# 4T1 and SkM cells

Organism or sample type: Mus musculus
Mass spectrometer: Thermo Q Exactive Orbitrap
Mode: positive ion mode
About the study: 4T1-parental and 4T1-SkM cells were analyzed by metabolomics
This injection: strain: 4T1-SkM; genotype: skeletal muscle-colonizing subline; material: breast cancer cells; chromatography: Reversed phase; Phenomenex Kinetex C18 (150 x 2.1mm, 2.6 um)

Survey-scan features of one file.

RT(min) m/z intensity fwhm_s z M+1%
3.93 214.986 4.5e5 5 - -
3.94 89.507 2.8e7 3 - -
3.94 68.993 2.4e6 3 - -
3.94 97.969 1.1e6 7 - -
3.94 157.006 6.6e5 6 - -
3.94 234.956 6.0e5 23 - -
3.94 137.000 5.8e5 8 - -
3.94 320.883 4.4e5 8 - -
3.95 138.995 9.6e6 12 1 4
3.95 119.523 7.3e5 8 - -
3.95 110.020 3.5e8 20 1 0
3.95 110.521 3.5e7 15 - -
3.95 110.519 4.5e6 10 - -
3.95 90.008 1.9e6 11 - -
3.96 109.022 2.1e7 19 - -
3.96 109.524 1.6e6 16 - -
3.96 117.028 1.2e6 8 - -
3.96 119.025 7.5e5 14 - -
3.96 84.057 7.5e5 2 - -
3.96 222.016 4.9e5 7 - -
3.96 182.985 7.8e7 20 1 4
3.96 196.017 2.7e7 13 1 5
3.96 224.011 6.9e6 7 1 7
3.96 180.990 4.4e6 19 1 5
3.96 328.915 3.7e6 6 1 9
3.96 194.021 1.5e6 13 - -
3.96 287.888 1.1e6 5 - -
3.96 318.886 1.1e6 9 - -
3.96 312.942 7.8e5 7 - -
3.96 326.920 5.2e5 6 - -
3.97 88.509 1.6e6 4 - -
3.97 99.012 7.6e5 30 - -
3.97 90.007 6.3e5 9 - -
3.97 72.937 5.4e5 3 - -
3.98 154.990 1.8e8 18 1 4
3.98 152.995 1.1e7 17 1 4
3.98 99.014 2.5e6 34 - -
3.98 200.996 1.3e6 20 - -
3.98 155.987 9.4e5 17 - -
3.98 175.492 7.5e5 7 - -
3.98 112.520 6.6e5 12 - -
3.98 98.512 3.9e7 33 - -
3.98 113.964 2.2e7 38 - -
3.98 155.991 3.0e6 17 - -
3.98 97.514 2.6e6 6 - -
3.98 146.980 1.9e6 13 - -
3.98 111.968 1.2e6 7 - -
3.99 77.999 1.0e6 7 - -
4.00 144.982 4.7e6 13 - -
4.00 90.507 1.3e6 3 - -
4.00 145.035 1.0e6 28 - -
4.00 84.057 8.5e5 3 - -
4.00 114.964 4.7e5 36 - -
4.01 96.961 4.5e5 2 - -
4.02 77.999 9.9e5 3 - -
4.03 68.993 1.8e6 2 - -
4.03 117.028 9.2e5 4 - -
4.03 84.057 5.7e5 2 - -
4.03 90.507 1.1e6 5 - -
4.03 97.968 8.0e5 1 - -
4.04 81.520 3.0e6 9 - -
4.05 115.964 6.8e5 11 - -
4.07 97.969 6.9e5 3 - -
4.07 84.057 5.8e5 3 - -
4.08 68.993 1.4e6 1 - -
4.09 96.961 6.1e5 2 - -
4.10 68.993 1.4e6 6 - -
4.10 98.014 9.7e5 43 - -
4.10 90.507 8.9e5 1 - -
4.10 168.484 5.4e5 10 2 16
4.10 179.014 4.9e5 12 - -
4.10 89.008 4.7e5 13 - -
4.11 111.968 1.2e6 11 - -
4.11 115.964 6.9e5 3 - -
4.11 212.011 5.8e5 20 - -
4.11 97.514 2.5e6 27 - -
4.11 112.967 5.7e5 38 - -
4.12 117.028 8.0e5 4 - -
4.12 89.507 1.8e7 5 - -
4.12 96.961 5.8e5 3 - -
4.12 72.937 4.9e5 9 - -
4.13 77.999 1.0e6 8 - -
4.13 90.507 8.0e5 4 - -
4.13 90.507 8.9e5 1 - -
4.13 147.970 5.5e5 7 - -
4.14 97.968 6.0e5 3 - -
4.15 137.987 9.0e6 15 1 3
4.15 169.977 2.5e6 15 1 5
4.15 197.992 9.0e5 11 - -
4.15 299.912 6.8e5 10 - -
4.15 128.951 4.5e6 15 1 3
4.15 227.982 3.0e6 11 1 7
4.15 115.964 7.3e5 3 - -
4.15 135.992 5.2e5 13 - -
4.15 84.057 4.7e5 4 - -
4.15 294.862 4.4e5 11 - -
4.16 81.520 2.1e6 3 - -
4.17 199.988 1.5e7 12 1 4
4.17 304.891 1.4e6 12 - -
4.17 276.896 9.6e5 13 1 4
